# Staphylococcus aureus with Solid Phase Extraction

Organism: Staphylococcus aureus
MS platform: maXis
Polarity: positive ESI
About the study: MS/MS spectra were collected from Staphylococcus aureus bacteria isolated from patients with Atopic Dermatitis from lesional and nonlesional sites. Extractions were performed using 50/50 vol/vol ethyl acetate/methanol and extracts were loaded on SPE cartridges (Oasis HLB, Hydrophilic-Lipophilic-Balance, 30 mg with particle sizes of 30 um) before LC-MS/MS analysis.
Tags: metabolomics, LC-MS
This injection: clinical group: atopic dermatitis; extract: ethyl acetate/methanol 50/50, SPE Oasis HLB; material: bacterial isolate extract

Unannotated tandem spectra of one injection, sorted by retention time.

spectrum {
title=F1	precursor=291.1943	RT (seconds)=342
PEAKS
(220.151 9), (233.155 30), (244.879 10), (249.192 94), (250.193 16), (259.168 22)
(270.210 12), (275.199 5), (291.198 100)
}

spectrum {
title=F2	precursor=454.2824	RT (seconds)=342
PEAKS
(238.115 16), (255.217 11), (255.245 13), (256.240 39), (314.275 14), (372.170 34)
(373.161 20), (395.181 27), (454.279 100)
}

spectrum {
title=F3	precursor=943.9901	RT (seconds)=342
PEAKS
(123.082 11), (226.971 11), (355.217 20), (371.168 13), (475.067 12), (525.083 13)
(678.938 8), (730.961 7), (852.041 8), (861.502 7), (943.987 100)
}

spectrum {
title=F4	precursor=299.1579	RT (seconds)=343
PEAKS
(183.089 4), (239.238 18), (243.112 11), (255.138 6), (257.243 32), (265.214 10)
(271.969 11), (299.159 100)
}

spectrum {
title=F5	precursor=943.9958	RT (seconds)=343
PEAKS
(97.043 13), (331.199 10), (373.160 7), (405.131 10), (429.708 9), (467.899 5)
(497.088 3), (834.933 5), (841.252 6), (923.952 6), (940.967 9), (943.989 100)
}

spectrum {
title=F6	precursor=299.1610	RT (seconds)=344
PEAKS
(189.161 4), (239.089 4), (257.252 13), (281.191 2), (299.162 100)
}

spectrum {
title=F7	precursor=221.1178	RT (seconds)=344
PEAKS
(108.960 33), (147.119 75), (151.108 69), (193.120 64), (198.974 100)
}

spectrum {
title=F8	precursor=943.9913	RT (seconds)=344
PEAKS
(253.206 8), (323.258 13), (410.797 11), (572.924 11), (610.575 9), (631.273 12)
(665.007 14), (690.987 10), (739.447 11), (786.328 6), (904.958 13), (943.999 100)
}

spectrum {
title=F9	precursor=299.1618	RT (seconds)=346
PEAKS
(104.962 12), (159.115 7), (239.090 9), (239.236 8), (262.103 6), (275.257 6)
(279.231 10), (294.160 8), (297.201 9), (299.162 100)
}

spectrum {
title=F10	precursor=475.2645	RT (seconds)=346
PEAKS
(257.075 9), (261.025 10), (368.065 10), (379.207 8), (387.155 8), (389.135 6)
(419.942 9), (475.270 100)
}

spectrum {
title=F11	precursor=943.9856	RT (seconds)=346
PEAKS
(158.905 34), (234.998 100), (519.253 47), (629.214 45), (642.066 68), (665.179 92)
(698.110 68), (734.448 75), (927.450 23), (941.403 66)
}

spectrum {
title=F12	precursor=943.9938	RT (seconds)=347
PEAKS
(141.055 8), (223.107 10), (237.035 14), (310.208 13), (340.198 14), (522.812 6)
(523.482 9), (608.160 8), (715.036 4), (751.281 12), (762.890 11), (884.662 9)
(929.152 8), (943.986 100)
}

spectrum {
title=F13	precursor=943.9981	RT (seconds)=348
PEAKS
(140.047 10), (338.907 7), (373.058 13), (424.855 7), (434.943 9), (458.922 13)
(518.785 9), (608.954 9), (630.112 10), (657.191 12), (670.643 9), (701.808 12)
(789.098 8), (899.064 6), (943.993 100)
}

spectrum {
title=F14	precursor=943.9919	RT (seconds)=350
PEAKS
(296.993 12), (307.125 17), (331.202 15), (359.123 11), (364.828 17), (378.025 15)
(390.108 13), (392.993 18), (457.160 16), (589.844 12), (597.046 4), (598.821 6)
(615.961 5), (656.971 8), (667.102 13), (883.962 8), (943.985 100)
}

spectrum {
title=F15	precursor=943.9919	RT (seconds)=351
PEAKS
(206.992 8), (290.911 4), (300.866 8), (321.050 10), (382.243 5), (392.033 14)
(414.801 11), (418.965 12), (601.263 3), (630.050 9), (661.335 9), (686.191 6)
(795.048 13), (825.695 14), (922.984 9), (943.991 100)
}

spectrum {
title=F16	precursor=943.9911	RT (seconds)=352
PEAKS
(229.096 9), (290.794 6), (330.261 6), (368.208 5), (431.119 4), (475.979 5)
(523.496 4), (530.292 4), (603.689 5), (846.997 3), (924.073 3), (926.304 9)
(943.992 100)
}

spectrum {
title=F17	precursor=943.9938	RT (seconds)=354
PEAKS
(200.103 15), (354.060 16), (397.876 8), (405.088 16), (423.143 12), (701.941 12)
(731.239 10), (883.026 8), (929.611 7), (943.991 100)
}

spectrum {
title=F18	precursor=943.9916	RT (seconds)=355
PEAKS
(303.050 90), (325.127 57), (337.995 74), (351.159 41), (359.886 71), (398.986 100)
(399.154 46), (400.187 56), (502.276 35), (519.039 74), (647.055 43), (686.078 47)
(887.284 59), (905.032 69)
}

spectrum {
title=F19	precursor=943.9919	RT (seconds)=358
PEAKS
(384.981 11), (403.186 10), (525.195 6), (532.990 10), (551.234 8), (586.154 9)
(648.054 6), (736.046 9), (742.915 9), (763.423 8), (801.023 4), (896.904 5)
(941.485 8), (943.996 100)
}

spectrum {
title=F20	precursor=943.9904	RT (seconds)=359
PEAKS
(371.174 8), (476.414 7), (529.016 9), (648.400 9), (676.849 9), (724.643 6)
(760.322 8), (772.381 5), (901.962 9), (905.043 12), (905.341 9), (941.479 4)
(943.988 100)
}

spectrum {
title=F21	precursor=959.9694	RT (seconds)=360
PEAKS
(269.245 8), (294.164 16), (339.143 12), (344.055 11), (545.951 12), (602.937 9)
(681.836 12), (713.972 22), (745.368 9), (767.433 8), (771.216 7), (869.059 17)
(899.998 11), (901.966 6), (905.217 12), (957.984 27), (958.080 10), (959.974 100)
}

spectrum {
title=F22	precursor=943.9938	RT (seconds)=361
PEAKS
(161.019 5), (248.918 10), (268.884 22), (300.035 29), (339.188 11), (371.118 19)
(371.155 21), (450.215 18), (456.002 8), (463.219 14), (853.219 11), (941.011 17)
(943.989 100)
}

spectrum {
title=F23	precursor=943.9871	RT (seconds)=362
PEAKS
(202.081 16), (256.129 12), (371.157 31), (403.960 8), (537.236 6), (556.158 13)
(638.745 3), (876.012 9), (943.981 100)
}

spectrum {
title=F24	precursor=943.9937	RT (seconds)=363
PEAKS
(173.074 13), (270.985 8), (395.167 8), (560.616 5), (670.332 13), (835.468 10)
(878.958 5), (901.988 13), (903.021 9), (941.503 10), (943.980 100)
}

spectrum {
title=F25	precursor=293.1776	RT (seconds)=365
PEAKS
(111.043 13), (174.109 12), (181.057 24), (191.116 11), (209.118 19), (219.108 21)
(233.159 17), (237.109 100), (237.916 3), (238.118 9), (251.126 8), (265.181 6)
(269.909 4), (277.182 23), (293.179 80)
}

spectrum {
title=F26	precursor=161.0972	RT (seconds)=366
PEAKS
(115.974 3), (161.098 100)
}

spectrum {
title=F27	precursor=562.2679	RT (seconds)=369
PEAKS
(200.064 14), (224.869 10), (260.132 12), (283.263 100), (284.270 18), (289.214 14)
(305.197 13), (307.976 9), (315.161 15), (316.806 8), (402.366 9), (482.307 22)
(483.314 8), (484.315 14), (562.268 28)
}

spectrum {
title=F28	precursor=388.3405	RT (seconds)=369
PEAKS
(132.098 11), (210.191 10), (283.235 8), (283.265 32), (284.266 11), (334.403 12)
(349.188 13), (353.167 10), (388.346 100)
}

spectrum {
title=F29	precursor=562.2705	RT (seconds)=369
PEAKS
(200.057 15), (229.962 21), (234.952 15), (246.082 11), (262.916 18), (283.215 16)
(283.261 100), (284.265 44), (285.266 15), (303.993 9), (436.172 20), (481.793 13)
(482.307 32), (484.313 13), (540.118 18), (545.388 16), (547.364 21), (560.130 12)
}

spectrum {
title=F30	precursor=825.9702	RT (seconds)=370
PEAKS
(237.946 15), (242.880 12), (245.891 29), (246.862 11), (247.108 11), (336.907 10)
(337.902 20), (371.159 10), (406.333 24), (467.920 15), (487.976 11), (503.971 10)
(581.933 12), (582.899 11), (607.218 15), (766.252 10), (785.916 9), (825.970 100)
}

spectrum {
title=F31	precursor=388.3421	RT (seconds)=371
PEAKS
(172.948 12), (261.259 5), (283.264 35), (305.138 12), (329.246 8), (384.271 4)
(386.352 8), (388.343 100)
}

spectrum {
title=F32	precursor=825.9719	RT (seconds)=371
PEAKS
(156.981 12), (158.959 16), (248.887 13), (263.903 13), (305.200 12), (337.886 11)
(339.931 13), (456.171 11), (466.269 10), (471.905 20), (485.191 10), (561.161 10)
(583.905 13), (675.986 12), (693.957 27), (695.952 24), (711.958 11), (825.968 100)
}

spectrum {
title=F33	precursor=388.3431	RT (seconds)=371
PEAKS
(107.083 9), (132.100 8), (247.241 6), (256.260 11), (259.176 11), (262.127 5)
(283.267 10), (289.783 3), (365.135 8), (386.277 8), (388.343 100)
}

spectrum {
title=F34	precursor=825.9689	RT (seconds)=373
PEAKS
(164.930 15), (177.113 23), (229.954 12), (244.882 15), (248.892 15), (259.932 15)
(301.924 15), (336.884 12), (337.901 19), (339.894 14), (346.957 16), (372.156 12)
(411.958 14), (583.949 16), (647.320 13), (771.727 14), (821.998 12), (825.970 100)
}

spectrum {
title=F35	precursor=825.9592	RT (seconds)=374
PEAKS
(168.939 12), (191.954 11), (243.900 11), (244.877 19), (245.890 19), (245.930 12)
(300.239 9), (335.906 12), (338.943 13), (339.192 17), (358.880 10), (383.884 8)
(421.878 13), (469.899 8), (541.935 12), (601.928 9), (663.280 9), (825.966 100)
}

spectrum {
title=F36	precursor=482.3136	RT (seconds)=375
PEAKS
(282.723 3), (283.263 100), (284.267 15), (365.030 3), (381.262 2), (402.356 7)
(435.096 3), (482.315 52)
}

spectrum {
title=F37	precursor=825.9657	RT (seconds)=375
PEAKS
(102.087 13), (245.888 19), (261.901 7), (265.904 16), (315.904 8), (325.953 10)
(337.905 10), (339.900 7), (342.907 9), (355.918 8), (358.882 7), (365.198 8)
(387.954 6), (471.898 9), (503.940 8), (533.211 6), (583.938 8), (825.970 100)
}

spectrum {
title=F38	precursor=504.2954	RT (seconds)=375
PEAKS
(102.092 8), (103.098 12), (188.049 9), (204.033 6), (222.052 5), (283.261 59)
(283.291 11), (283.332 9), (283.702 4), (284.258 14), (284.292 7), (285.259 9)
(287.944 4), (380.311 10), (387.043 10), (469.064 8), (504.298 100)
}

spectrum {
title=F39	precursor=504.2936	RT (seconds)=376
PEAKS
(102.091 14), (103.092 7), (251.045 7), (283.263 92), (284.215 5), (284.269 10)
(285.270 3), (346.245 5), (380.306 4), (380.320 5), (381.304 7), (447.196 4)
(504.292 100)
}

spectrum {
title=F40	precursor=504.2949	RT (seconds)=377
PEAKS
(102.064 8), (102.083 13), (132.101 5), (215.114 5), (222.018 6), (239.221 3)
(255.005 6), (283.259 46), (284.264 11), (285.996 3), (331.288 7), (367.219 5)
(380.306 5), (381.324 5), (426.284 2), (439.021 3), (451.199 5), (504.295 100)
}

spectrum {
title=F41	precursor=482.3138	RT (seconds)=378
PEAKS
(216.915 3), (244.087 4), (283.222 4), (283.263 100), (284.267 23), (301.137 3)
(388.857 3), (399.202 2), (402.353 4), (402.373 5), (408.891 2), (438.946 2)
(457.217 3), (457.317 2), (482.316 97)
}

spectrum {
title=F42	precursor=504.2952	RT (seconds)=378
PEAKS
(102.095 15), (206.077 6), (240.096 7), (283.220 5), (283.262 47), (284.268 5)
(285.272 6), (286.201 4), (294.100 4), (313.270 7), (327.001 7), (331.288 6)
(344.153 3), (380.320 9), (426.309 8), (442.109 7), (489.299 5), (504.297 100)
}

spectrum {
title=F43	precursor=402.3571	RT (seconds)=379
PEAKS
(111.046 13), (163.072 3), (229.154 20), (283.263 100), (284.264 37), (301.137 3)
(311.286 8), (345.240 10)
}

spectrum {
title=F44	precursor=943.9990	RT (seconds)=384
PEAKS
(340.317 88), (397.140 43), (521.106 63), (551.515 57), (599.075 63), (643.924 100)
(739.457 73), (825.475 88), (855.537 57)
}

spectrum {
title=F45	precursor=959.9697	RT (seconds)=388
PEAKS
(469.946 11), (601.840 12), (618.466 4), (636.999 13), (644.944 13), (687.207 15)
(691.960 6), (711.392 18), (714.724 21), (755.391 10), (805.015 9), (860.354 8)
(875.363 5), (921.377 7), (922.711 12), (935.167 6), (957.995 25), (959.960 100)
}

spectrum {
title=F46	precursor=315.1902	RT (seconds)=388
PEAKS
(95.089 18), (231.151 13), (257.172 5), (298.242 15), (315.191 100)
}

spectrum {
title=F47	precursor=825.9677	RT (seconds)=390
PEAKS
(243.891 15), (245.901 14), (286.891 12), (337.893 17), (351.980 20), (464.397 13)
(485.132 15), (497.218 14), (500.968 13), (513.231 16), (525.140 12), (527.987 17)
(601.922 14), (672.221 15), (693.937 50), (695.945 25), (780.316 12), (825.961 100)
}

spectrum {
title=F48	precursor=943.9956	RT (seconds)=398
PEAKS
(345.226 12), (346.959 5), (379.946 12), (426.020 12), (451.108 9), (473.090 12)
(522.755 4), (539.289 13), (704.972 17), (730.161 8), (733.443 12), (791.578 17)
(876.973 8), (882.392 9), (908.278 11), (944.000 100)
}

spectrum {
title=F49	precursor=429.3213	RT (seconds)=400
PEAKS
(187.000 11), (191.103 10), (283.257 9), (284.257 13), (413.206 6), (427.212 8)
(429.319 100)
}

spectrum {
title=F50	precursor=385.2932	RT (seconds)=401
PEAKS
(190.038 47), (287.274 31), (297.277 100), (317.883 34), (324.166 62), (326.302 35)
(345.094 10), (349.282 58), (383.129 43), (383.327 29)
}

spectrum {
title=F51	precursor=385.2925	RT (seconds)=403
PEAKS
(133.989 13), (137.132 17), (237.954 13), (283.263 19), (383.275 11), (383.458 5)
(385.295 100)
}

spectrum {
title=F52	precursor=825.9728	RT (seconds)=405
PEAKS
(186.034 12), (235.167 12), (245.893 15), (249.000 12), (263.900 10), (312.293 11)
(329.971 14), (335.903 9), (339.296 18), (359.868 10), (391.121 9), (483.223 14)
(509.275 11), (534.980 11), (788.393 12), (822.004 9), (824.432 12), (825.969 100)
}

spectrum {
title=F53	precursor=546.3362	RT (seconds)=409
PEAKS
(263.045 28), (264.048 4), (319.110 23), (375.176 57), (376.176 16), (377.175 3)
(413.193 2), (431.230 21), (432.185 3), (432.244 5), (487.227 3), (487.296 100)
(488.299 31), (489.307 6), (509.299 4)
}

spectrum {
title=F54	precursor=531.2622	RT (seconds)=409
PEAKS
(263.032 2), (311.261 2), (311.295 2), (319.106 5), (375.170 8), (405.269 2)
(408.343 3), (422.936 2), (431.203 2), (431.253 3), (432.246 2), (487.258 4)
(488.214 2), (488.298 5), (490.324 3), (516.239 3), (529.373 5), (531.261 100)
}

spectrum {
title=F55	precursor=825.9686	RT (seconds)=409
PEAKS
(235.991 19), (263.880 22), (293.860 12), (335.861 9), (339.891 9), (340.064 23)
(340.140 18), (357.894 14), (375.151 15), (376.178 10), (509.280 42), (510.275 15)
(531.257 28), (549.302 14), (693.945 20), (695.850 12), (769.375 15), (825.969 100)
}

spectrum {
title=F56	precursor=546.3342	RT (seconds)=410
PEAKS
(263.047 27), (319.110 47), (320.111 8), (367.664 4), (375.139 9), (375.174 75)
(376.063 3), (376.170 10), (377.181 3), (417.199 3), (431.229 39), (432.231 3)
(434.228 3), (487.220 3), (487.298 100), (488.302 51), (489.297 10), (509.275 3)
}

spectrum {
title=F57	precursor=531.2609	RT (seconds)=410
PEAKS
(102.092 8), (124.047 6), (263.051 3), (311.295 27), (312.291 6), (335.354 4)
(375.174 3), (375.407 2), (431.242 5), (479.944 3), (487.298 10), (488.311 10)
(505.315 3), (513.007 3), (515.215 6), (517.235 2), (529.304 3), (531.263 100)
}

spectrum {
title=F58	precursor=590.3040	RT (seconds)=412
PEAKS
(164.127 16), (181.084 6), (311.296 100), (312.294 14), (313.301 19), (319.104 9)
(324.050 6), (349.187 7), (510.368 9), (511.351 7), (531.257 32), (532.261 15)
(532.324 7), (532.356 6), (547.329 6), (587.213 10), (588.554 7), (590.303 32)
}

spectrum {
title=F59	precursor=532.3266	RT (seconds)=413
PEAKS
(102.094 12), (142.078 5), (311.214 5), (311.292 79), (312.301 24), (313.289 4)
(379.001 3), (408.344 3), (410.318 4), (454.341 3), (488.291 3), (502.086 2)
(516.226 2), (529.330 4), (532.328 100)
}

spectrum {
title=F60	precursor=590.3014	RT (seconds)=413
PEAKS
(244.080 8), (267.985 7), (304.007 13), (310.318 7), (311.264 14), (311.296 100)
(312.297 27), (375.986 15), (431.238 10), (433.859 7), (505.428 10), (510.344 25)
(511.344 19), (531.258 44), (531.309 9), (532.258 7), (532.317 12), (549.294 8)
}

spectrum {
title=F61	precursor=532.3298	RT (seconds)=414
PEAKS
(144.064 8), (311.246 12), (311.291 58), (312.309 6), (376.182 2), (408.325 8)
(409.337 12), (454.339 6), (473.335 10), (487.942 4), (488.309 12), (502.355 18)
(515.234 9), (532.335 100)
}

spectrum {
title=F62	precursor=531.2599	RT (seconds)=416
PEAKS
(263.049 9), (311.283 8), (312.284 11), (376.157 7), (403.320 7), (404.799 6)
(422.952 4), (487.258 14), (488.291 12), (529.384 6), (531.259 100)
}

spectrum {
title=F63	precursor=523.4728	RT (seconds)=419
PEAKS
(424.263 16), (521.284 10), (523.472 100)
}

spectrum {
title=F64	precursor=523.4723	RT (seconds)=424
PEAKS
(95.088 18), (111.124 19), (112.118 5), (177.076 13), (291.144 14), (315.159 13)
(425.193 13), (507.299 11), (523.467 100)
}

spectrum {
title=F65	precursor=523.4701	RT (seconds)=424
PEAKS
(225.219 7), (245.070 4), (250.875 9), (352.914 10), (384.805 12), (460.004 12)
(507.339 10), (521.409 11), (523.474 100)
}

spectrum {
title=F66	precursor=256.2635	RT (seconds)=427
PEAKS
(123.081 79), (237.222 100)
}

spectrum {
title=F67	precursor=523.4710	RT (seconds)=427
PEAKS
(292.305 6), (306.048 10), (520.261 10), (521.285 10), (523.472 100)
}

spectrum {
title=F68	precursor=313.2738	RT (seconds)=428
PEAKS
(107.955 5), (109.104 15), (123.114 17), (311.299 25), (313.270 100)
}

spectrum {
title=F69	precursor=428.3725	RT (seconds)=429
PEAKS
(178.950 2), (205.204 5), (309.282 4), (311.298 100), (312.267 3), (312.300 14)
(319.298 3), (428.373 81)
}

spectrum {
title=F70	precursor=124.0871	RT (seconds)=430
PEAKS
(123.050 11), (124.011 11), (124.089 100), (124.282 7)
}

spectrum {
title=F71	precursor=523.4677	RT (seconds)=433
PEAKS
(95.089 19), (97.102 8), (112.118 22), (177.113 15), (192.962 12), (311.297 33)
(312.291 20), (313.275 29), (331.266 10), (354.269 12), (371.256 8), (403.199 7)
(463.410 9), (481.249 8), (523.467 100)
}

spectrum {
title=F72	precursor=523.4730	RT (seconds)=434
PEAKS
(95.082 12), (111.116 14), (125.130 7), (190.072 9), (193.805 16), (208.210 10)
(223.094 10), (225.211 12), (238.998 10), (239.089 13), (257.065 8), (313.294 9)
(358.251 21), (461.221 13), (505.366 14), (505.427 10), (515.424 7), (523.475 100)
}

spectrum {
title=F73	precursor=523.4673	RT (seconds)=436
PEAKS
(95.087 17), (115.072 11), (369.229 9), (523.469 100)
}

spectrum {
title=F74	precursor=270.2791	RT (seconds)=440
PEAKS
(85.102 16), (270.279 100)
}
